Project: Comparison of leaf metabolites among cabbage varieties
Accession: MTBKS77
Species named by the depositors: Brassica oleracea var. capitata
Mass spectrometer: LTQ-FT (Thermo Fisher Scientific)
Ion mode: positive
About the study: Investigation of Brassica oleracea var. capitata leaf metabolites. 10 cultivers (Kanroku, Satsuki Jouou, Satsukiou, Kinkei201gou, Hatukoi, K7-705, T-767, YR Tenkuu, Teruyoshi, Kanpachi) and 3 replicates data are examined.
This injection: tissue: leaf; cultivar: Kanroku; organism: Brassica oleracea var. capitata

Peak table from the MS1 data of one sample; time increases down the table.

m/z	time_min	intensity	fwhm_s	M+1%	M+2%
376.038	3.33	1.0e5	6	14	7
265.954	3.33	7.8e4	8	7	91
818.414	3.33	6.8e4	8	96	-
540.612	3.33	6.7e4	6	73	-
1103.705	3.33	6.5e4	8	-	-
811.375	3.33	5.4e4	8	-	-
609.238	3.33	5.3e4	8	17	-
625.276	3.33	5.3e4	8	27	-
810.416	3.59	6.4e5	9	88	-
235.180	3.59	2.7e5	33	-	-
609.258	3.59	1.6e5	9	-	-
311.995	3.59	1.5e5	9	-	-
810.373	3.59	1.1e5	8	90	-
810.900	3.59	9.7e4	8	14	-
309.004	3.59	7.8e4	9	-	-
311.001	3.59	7.3e4	9	-	-
309.995	3.59	6.6e4	8	11	34
818.414	3.59	6.0e4	9	73	-
265.954	3.59	5.7e4	9	-	-
309.991	3.59	5.4e4	8	14	41
540.612	3.59	5.3e4	8	69	-
376.038	3.62	9.7e4	14	15	90
810.436	3.62	5.1e4	9	85	-
308.002	3.89	3.7e5	7	-	-
378.035	3.89	8.9e4	22	-	-
311.002	3.89	5.3e4	11	-	-
810.416	3.92	6.6e5	16	85	-
311.995	3.92	1.7e5	13	-	-
376.038	3.92	9.5e4	16	-	-
267.951	3.92	6.7e4	18	-	-
818.414	3.92	5.6e4	16	82	-
810.399	4.04	1.7e5	16	-	-
307.998	4.04	1.2e5	20	-	-
609.269	4.04	9.6e4	22	-	-
307.994	4.04	8.9e4	18	-	-
540.612	4.04	7.1e4	9	74	-
610.260	4.04	5.6e4	18	-	-
235.180	4.16	2.2e5	9	-	-
609.281	4.22	1.8e6	10	27	-
810.417	4.22	9.6e5	6	85	-
308.001	4.22	7.6e5	8	9	83
311.995	4.22	2.1e5	8	15	8
376.038	4.22	1.3e5	10	-	-
810.377	4.22	1.2e5	8	77	-
309.004	4.22	1.1e5	8	-	-
378.036	4.22	1.0e5	12	13	36
818.416	4.22	8.8e4	6	70	-
540.613	4.22	8.5e4	6	-	-
267.951	4.22	7.7e4	8	-	-
265.954	4.22	6.8e4	8	-	-
810.939	4.22	6.7e4	6	16	-
236.184	4.22	6.6e4	8	-	-
625.277	4.22	5.4e4	8	36	-
378.035	4.45	6.7e4	15	-	-
311.002	4.53	5.3e4	14	-	-
308.001	4.64	5.8e5	16	14	86
235.180	4.64	2.8e5	23	19	-
376.038	4.64	1.0e5	23	-	-
378.036	4.64	9.6e4	17	-	-
1101.671	4.64	5.8e4	33	-	-
265.954	4.64	5.7e4	8	-	-
810.417	4.81	4.0e5	15	90	-
376.038	4.81	7.9e4	14	-	-
309.004	4.81	5.5e4	15	-	-
311.001	4.81	5.5e4	9	-	-
311.995	4.90	1.2e5	8	18	-
810.901	4.90	7.5e4	15	17	-
311.001	4.90	5.2e4	24	-	-
308.001	5.13	2.2e5	8	-	-
376.038	5.35	5.4e4	20	-	-
235.180	5.43	1.6e5	23	-	-
311.995	5.43	7.9e4	15	-	-
810.372	5.43	7.2e4	9	80	-
307.998	5.43	6.3e4	13	-	-
810.417	5.54	5.7e5	8	83	-
308.001	5.54	5.1e5	18	13	-
235.180	5.54	2.4e5	15	-	-
311.995	5.54	1.3e5	7	16	8
376.038	5.54	8.8e4	28	-	-
378.035	5.54	7.7e4	45	-	-
311.001	5.54	6.3e4	8	-	-
810.400	5.74	8.3e4	7	80	-
308.001	5.90	5.3e5	7	1	83
810.417	5.90	4.7e5	17	89	-
235.181	5.90	2.6e5	15	17	-
609.270	5.90	1.2e5	20	-	-
376.039	5.90	9.1e4	10	18	11
309.004	5.90	6.9e4	7	-	-
609.297	6.16	1.9e6	11	-	-
378.042	6.16	8.1e5	7	-	-
325.117	6.24	2.9e5	9	5	-
325.120	6.24	9.9e4	10	15	-
494.153	6.38	1.4e5	21	24	-
276.119	6.43	3.4e5	7	12	-
618.235	6.43	3.1e5	10	24	-
276.117	6.43	8.2e4	9	-	-
1065.311	6.43	6.9e4	12	-	-
382.082	6.43	5.0e4	9	-	-
360.150	6.45	4.6e5	19	16	-
458.186	6.45	2.5e5	7	30	-
235.181	6.45	1.1e5	10	-	-
685.239	6.45	1.0e5	10	-	-
522.202	6.45	8.6e4	12	-	-
360.141	6.45	6.5e4	18	-	-
490.170	6.45	6.0e4	12	-	-
543.132	6.45	5.3e4	9	-	-
490.161	6.45	5.3e4	9	-	-
490.176	6.48	4.0e5	10	10	-
1044.382	6.48	1.1e5	13	38	-
343.123	6.48	6.2e4	10	-	-
702.266	6.50	2.6e5	13	25	-
723.195	6.50	1.7e5	17	-	-
503.208	6.50	8.8e4	8	35	-
489.192	6.50	8.7e4	20	-	-
264.069	6.50	6.9e4	12	-	-
360.146	6.50	5.9e4	18	-	-
264.066	6.50	5.8e4	11	-	-
264.071	6.53	3.4e5	11	15	-
381.079	6.53	3.3e5	21	-	-
846.309	6.53	8.9e4	8	32	-
606.187	6.53	6.8e4	11	-	-
1188.422	6.53	6.2e4	5	-	-
504.192	6.56	6.8e5	8	22	-
235.180	6.56	1.4e5	19	19	-
623.214	6.56	8.0e4	11	-	-
425.140	6.56	7.7e4	7	-	-
644.143	6.58	5.8e4	9	27	-
335.064	6.58	5.2e4	8	-	-
264.072	6.61	2.3e5	11	-	-
543.132	6.68	5.4e4	9	-	-
381.079	6.71	1.6e5	11	-	-
242.087	6.71	7.5e4	12	-	-
263.016	6.74	8.9e4	12	-	-
325.113	6.74	7.2e4	12	-	-
377.041	6.74	5.4e4	27	-	-
380.032	6.76	7.5e4	40	-	-
424.040	6.85	6.3e5	7	-	-
344.083	6.85	3.3e5	7	-	-
424.035	6.85	7.9e4	8	-	-
541.119	6.90	1.2e6	7	-	-
159.112	6.93	1.4e5	5	-	-
249.125	6.93	1.0e5	5	-	-
1495.772	6.93	7.9e4	8	-	-
249.122	6.93	7.7e4	5	-	-
366.285	6.96	8.3e4	11	-	-
235.180	7.07	1.6e5	25	-	-
380.032	7.22	9.3e4	229	19	-
235.180	7.67	1.5e5	78	19	-
376.029	7.67	5.3e4	261	-	-
1118.721	7.70	8.5e4	274	73	-
210.061	8.19	5.8e4	51	-	-
377.041	8.40	5.1e4	226	-	-
235.180	8.89	1.4e5	23	21	-
308.091	8.89	5.4e4	19	15	-
235.180	9.28	1.4e5	17	-	-
235.180	9.65	1.3e5	15	-	-
235.180	9.91	1.3e5	22	-	-
308.091	10.05	1.8e6	6	4	1
308.088	10.05	4.9e5	6	14	3
308.085	10.05	3.5e5	6	-	-
377.068	10.08	2.0e5	7	-	-
210.061	10.27	1.5e5	14	8	-
402.087	10.27	8.0e4	10	-	-
409.019	10.27	6.9e4	12	-	-
438.980	10.27	5.5e4	10	-	-
437.972	10.30	6.4e4	14	-	-
235.180	10.76	1.4e5	65	-	-
259.092	10.86	6.6e4	11	14	-
171.076	10.86	5.0e4	15	-	-
173.129	11.71	1.1e5	12	16	-
235.181	11.89	1.4e5	13	21	-
173.127	12.10	1.3e5	11	-	-
132.102	12.10	9.4e4	8	-	-
1232.789	12.10	5.7e4	16	69	-
173.128	12.13	6.6e5	10	13	-
173.126	12.13	1.4e5	10	-	-
263.142	12.18	2.0e5	16	-	-
263.140	12.18	6.5e4	11	-	-
182.081	12.21	1.5e5	9	-	-
223.107	12.21	1.4e5	6	-	-
313.121	12.21	1.1e5	8	-	-
377.041	12.28	6.2e4	13	17	60
173.128	12.52	4.7e5	12	13	-
173.126	12.52	1.1e5	12	15	-
609.256	12.52	7.6e4	420	37	-
609.270	12.52	5.5e4	392	44	-
132.102	12.52	5.2e4	7	-	-
173.129	12.58	5.5e4	9	-	-
380.032	13.12	8.1e4	147	-	-
235.180	13.24	1.7e5	149	-	-
325.138	13.53	5.1e4	22	-	-
469.353	13.56	5.3e4	68	45	-
540.612	13.65	5.1e4	113	-	-
325.139	13.75	2.2e5	9	5	-
469.353	13.94	5.4e4	51	-	-
235.180	13.97	1.9e5	34	2	-
489.160	14.22	6.3e4	9	27	-
235.180	14.36	1.9e5	15	-	-
412.196	14.49	4.6e5	8	15	-
506.186	14.49	1.1e5	14	26	-
412.192	14.49	6.9e4	8	-	-
377.041	14.54	6.3e4	123	-	-
166.086	14.63	4.7e5	7	4	-
166.084	14.63	9.2e4	6	21	-
207.112	14.66	9.3e5	10	3	-
207.110	14.66	1.6e5	8	17	-
166.084	14.66	1.2e5	10	16	-
166.087	14.66	1.0e5	10	19	-
207.113	14.68	9.3e5	8	3	-
166.086	14.68	6.8e5	8	-	-
610.283	14.68	1.5e5	422	26	-
1266.772	14.68	6.0e4	10	74	-
207.113	14.73	5.9e5	8	-	-
810.916	14.73	1.7e5	420	-	-
471.103	14.82	1.2e5	9	22	15
235.180	14.92	2.1e5	34	-	-
235.180	15.05	2.1e5	11	16	-
442.207	15.08	4.3e5	9	28	-
442.201	15.08	6.5e4	9	28	-
442.194	15.08	6.3e4	7	27	-
220.118	15.11	6.3e4	8	-	-
354.078	15.24	2.0e5	10	11	10
472.217	15.48	9.9e4	7	-	-
236.184	15.54	5.1e4	50	-	-
380.032	15.66	1.1e5	149	20	5
235.181	15.82	2.0e5	34	-	-
392.148	16.11	5.4e4	8	-	-
811.418	16.27	7.8e4	415	-	-
235.180	16.30	2.5e5	78	23	-
1119.724	16.30	8.6e4	151	41	-
448.194	16.51	1.1e5	8	-	-
355.102	16.61	8.6e5	11	19	-
355.099	16.61	1.5e5	13	18	-
355.094	16.61	1.2e5	11	17	-
726.224	16.61	1.2e5	10	35	-
372.128	16.61	6.4e4	10	20	-
380.032	16.67	1.2e5	91	19	-
235.180	16.73	2.6e5	47	-	-
810.415	16.84	2.0e5	596	-	-
1118.721	16.84	1.2e5	149	-	-
449.067	17.08	5.0e4	8	-	-
205.097	17.11	8.4e5	10	11	-
857.248	17.11	5.6e5	7	40	7
246.124	17.11	4.3e5	12	16	-
205.096	17.11	2.2e5	7	6	-
205.094	17.11	1.5e5	10	9	-
246.122	17.11	9.9e4	10	9	-
857.201	17.11	8.7e4	7	34	-
653.145	17.11	6.4e4	9	43	-
246.119	17.11	6.1e4	10	15	-
653.158	17.14	1.1e6	11	26	7
670.184	17.14	3.1e5	11	25	-
377.041	17.14	7.4e4	157	-	-
573.201	17.14	6.5e4	11	39	-
483.121	17.17	1.8e5	20	18	12
1021.263	17.17	1.1e5	9	39	-
1118.245	17.17	9.2e4	11	52	-
1101.220	17.17	6.1e4	7	39	-
466.095	17.20	9.1e5	14	17	10
914.156	17.20	1.7e5	10	35	-
205.097	17.20	1.7e5	5	-	-
931.183	17.20	1.3e5	10	30	-
834.200	17.20	1.1e5	10	38	-
897.130	17.20	7.2e4	10	-	-
369.111	17.23	9.4e5	12	19	4
817.173	17.23	4.5e5	10	31	10
1101.696	17.23	2.5e5	14	68	19
449.068	17.23	2.0e5	10	11	-
369.108	17.23	1.7e5	12	-	-
369.102	17.23	1.5e5	12	15	26
817.129	17.23	6.9e4	10	32	-
466.088	17.23	6.9e4	18	-	-
817.156	17.23	6.8e4	10	39	-
1057.342	17.28	5.2e4	16	64	-
235.180	17.38	2.5e5	17	-	-
566.207	17.56	2.2e5	8	24	-
1123.677	17.62	5.6e4	73	-	-
236.184	17.62	5.1e4	26	-	-
702.296	17.66	8.8e4	9	-	-
290.150	17.69	1.0e5	9	-	-
235.180	17.99	2.6e5	15	-	-
378.031	18.18	6.9e4	471	-	-
386.051	18.21	1.3e5	8	-	-
339.107	18.33	4.0e5	10	20	-
378.035	18.33	3.9e5	482	-	-
339.104	18.33	7.6e4	12	-	-
339.100	18.33	5.9e4	10	-	-
355.102	18.36	1.4e5	10	19	-
441.099	18.43	7.0e4	11	-	-
318.155	18.46	2.2e6	9	2	1
319.159	18.46	4.7e5	9	6	-
318.153	18.46	4.0e5	9	23	7
318.149	18.46	3.8e5	9	26	2
236.184	18.49	6.2e4	82	-	-
876.259	18.49	5.0e4	7	-	-
373.113	18.55	6.9e4	10	-	-
700.281	18.58	8.9e4	8	-	-
378.035	18.63	3.7e5	12	-	-
399.122	18.69	8.7e5	14	17	5
496.105	18.69	7.2e5	14	20	13
877.194	18.69	2.5e5	9	37	-
479.078	18.69	1.4e5	11	19	-
399.111	18.69	1.2e5	12	14	-
974.177	18.69	1.1e5	9	-	-
1087.352	18.69	5.9e4	14	43	-
513.132	18.72	1.3e5	14	14	-
991.203	18.72	7.6e4	11	43	-
496.100	18.72	7.3e4	17	-	-
470.105	18.87	9.3e4	8	-	-
379.038	18.87	6.3e4	443	-	-
457.127	18.90	1.3e5	11	15	-
387.128	18.94	7.7e4	7	-	-
369.118	18.94	7.6e4	9	16	-
613.126	18.99	1.1e5	9	-	-
633.202	19.08	4.1e5	8	31	-
332.171	19.08	2.0e5	8	14	-
874.297	19.08	1.4e5	8	48	-
476.226	19.12	6.4e4	8	-	-
235.180	19.15	2.8e5	91	3	-
663.213	19.18	1.2e5	13	-	-
904.308	19.18	7.9e4	9	-	-
380.032	19.23	1.3e5	130	-	-
236.184	19.30	6.2e4	40	-	-
404.155	19.33	1.4e5	9	-	-
556.105	19.36	4.5e5	7	17	7
310.165	19.36	3.1e5	9	18	-
310.162	19.36	5.3e4	9	-	-
387.201	19.47	1.5e5	9	21	-
380.032	19.64	1.2e5	28	-	-
236.184	19.91	5.3e4	9	-	-
236.184	20.05	6.3e4	32	-	-
235.180	20.20	3.1e5	39	21	-
772.266	20.42	5.1e4	10	25	-
341.134	20.46	1.0e5	10	-	-
251.085	20.49	1.3e5	9	-	-
236.184	20.49	6.1e4	31	-	-
560.270	20.49	5.8e4	9	-	-
399.122	20.52	5.1e4	11	-	-
380.032	20.67	1.3e5	74	21	14
437.149	21.01	1.3e5	9	-	-
839.261	21.05	2.1e5	9	42	-
1080.355	21.05	1.1e5	9	59	-
869.271	21.12	8.2e4	8	-	-
235.180	21.33	3.1e5	73	21	-
236.184	21.55	6.8e4	57	-	-
380.032	21.62	1.3e5	31	-	-
348.166	21.67	9.3e4	9	-	-
236.184	21.77	7.1e4	47	-	-
380.032	21.89	1.3e5	15	20	-
235.180	22.25	3.3e5	62	-	-
496.131	22.68	1.8e5	11	25	12
323.123	22.92	3.7e5	12	19	-
306.097	22.92	3.2e5	12	16	-
628.213	22.92	1.5e5	10	32	-
914.370	22.92	7.8e4	12	50	-
323.121	22.92	6.8e4	12	-	-
323.117	22.92	5.1e4	12	-	-
411.139	22.95	9.8e4	12	25	-
394.113	22.95	9.1e4	12	24	-
306.095	22.95	6.7e4	12	-	-
380.032	23.05	1.4e5	83	-	-
236.184	23.05	6.4e4	14	-	-
235.180	23.19	3.4e5	45	-	-
266.232	23.24	5.3e4	654	-	-
531.170	23.30	1.3e6	12	24	2
772.266	23.30	5.1e5	12	37	11
772.227	23.30	8.8e4	12	38	-
772.250	23.30	7.4e4	10	38	-
391.044	23.30	5.5e4	7	-	-
531.179	23.33	7.9e4	12	-	-
353.134	23.37	8.3e4	8	-	-
336.108	23.37	7.5e4	9	-	-
501.159	23.59	1.0e5	11	39	-
742.255	23.62	1.7e5	11	31	-
469.353	23.74	5.5e4	168	-	-
469.353	24.03	6.5e4	23	-	-
235.180	24.10	3.3e5	38	-	-
457.206	24.21	7.9e4	10	-	-
469.353	24.40	5.5e4	29	-	-
457.290	24.54	5.9e4	15	-	-
380.032	24.62	1.4e5	137	-	-
236.184	24.73	7.6e4	96	-	-
469.353	24.85	6.0e4	25	-	-
235.180	25.04	3.5e5	73	19	-
379.038	25.07	7.0e4	294	-	-
737.228	25.21	7.0e5	11	41	10
978.323	25.21	2.5e5	11	53	19
737.194	25.21	1.0e5	11	40	-
236.184	25.29	7.1e4	38	-	-
619.276	25.39	1.2e5	9	37	-
707.218	25.55	2.4e5	9	37	-
948.314	25.55	8.4e4	11	52	-
235.180	25.58	3.5e5	18	-	-
469.353	25.58	5.3e4	63	-	-
459.306	25.62	6.0e4	11	-	-
540.612	25.81	7.2e4	189	-	-
235.180	25.88	3.6e5	19	22	-
235.180	26.41	3.7e5	44	-	-
540.946	26.41	5.5e4	107	-	-
737.228	26.70	8.5e4	8	33	-
